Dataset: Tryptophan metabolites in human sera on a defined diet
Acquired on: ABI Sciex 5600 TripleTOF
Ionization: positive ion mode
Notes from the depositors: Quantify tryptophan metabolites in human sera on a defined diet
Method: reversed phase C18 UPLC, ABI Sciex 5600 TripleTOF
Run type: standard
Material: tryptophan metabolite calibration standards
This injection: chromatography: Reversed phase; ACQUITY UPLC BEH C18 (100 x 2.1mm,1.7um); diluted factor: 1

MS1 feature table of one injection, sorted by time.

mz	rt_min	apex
213.913	2.84	8.7e1
128.046	2.84	7.9e1
95.057	2.84	7.8e1
165.109	2.84	7.7e1
83.065	2.84	7.6e1
200.149	2.84	7.0e1
257.280	2.84	6.4e1
184.118	2.84	6.3e1
100.941	2.88	1.6e2
215.997	2.88	1.5e2
143.949	2.88	1.3e2
163.957	2.88	1.3e2
139.054	2.88	1.2e2
169.114	2.88	1.2e2
83.946	2.88	1.1e2
101.069	2.88	9.9e1
108.054	2.88	9.2e1
75.050	2.88	8.9e1
131.131	2.88	8.9e1
168.119	2.88	7.7e1
392.339	2.88	7.5e1
82.020	2.88	6.3e1
139.088	2.88	5.3e1
102.064	2.88	5.1e1
115.097	2.92	2.1e2
128.082	2.92	2.1e2
182.981	2.92	1.9e2
239.263	2.92	1.8e2
234.970	2.92	1.8e2
174.000	2.92	1.8e2
142.101	2.92	1.8e2
158.019	2.92	1.7e2
192.970	2.92	1.7e2
213.947	2.92	1.6e2
155.987	2.92	1.6e2
121.040	2.92	1.6e2
133.962	2.92	1.6e2
129.966	2.92	1.6e2
270.313	2.92	1.6e2
125.997	2.92	1.6e2
119.967	2.92	1.5e2
104.017	2.92	1.5e2
171.989	2.92	1.4e2
158.097	2.92	1.4e2
237.967	2.92	1.4e2
200.113	2.92	1.3e2
179.093	2.92	1.3e2
286.955	2.92	1.3e2
137.979	2.92	1.3e2
185.112	2.92	1.3e2
154.982	2.92	1.3e2
229.242	2.92	1.2e2
351.351	2.92	1.2e2
98.068	2.92	1.2e2
133.042	2.92	1.2e2
293.891	2.92	1.2e2
140.977	2.92	1.2e2
230.917	2.92	1.2e2
96.670	2.92	1.2e2
206.112	2.92	1.1e2
145.049	2.92	1.1e2
144.080	2.92	1.0e2
198.136	2.92	1.0e2
107.095	2.92	1.0e2
141.109	2.92	9.8e1
183.100	2.92	9.1e1
174.131	2.92	9.1e1
167.097	2.92	8.9e1
127.973	2.92	8.8e1
160.149	2.92	8.7e1
172.152	2.92	8.5e1
93.077	2.92	7.1e1
77.946	2.92	6.1e1
112.086	2.95	1.6e2
171.100	2.95	1.4e2
197.149	2.95	1.3e2
121.076	2.95	1.3e2
209.965	2.95	1.1e2
223.968	2.95	9.9e1
165.082	2.95	8.6e1
259.921	2.95	7.5e1
100.121	2.95	6.3e1
137.110	2.95	4.9e1
153.070	2.99	2.0e2
221.178	2.99	2.0e2
260.968	2.99	1.9e2
227.163	2.99	1.8e2
157.099	2.99	1.8e2
156.118	2.99	1.7e2
367.346	2.99	1.6e2
197.110	2.99	1.5e2
153.144	2.99	1.4e2
111.054	2.99	1.3e2
373.149	2.99	1.0e2
53.941	2.99	9.9e1
86.103	2.99	9.7e1
116.117	2.99	5.4e1
162.990	3.07	1.1e2
151.091	3.07	1.1e2
327.120	3.07	9.3e1
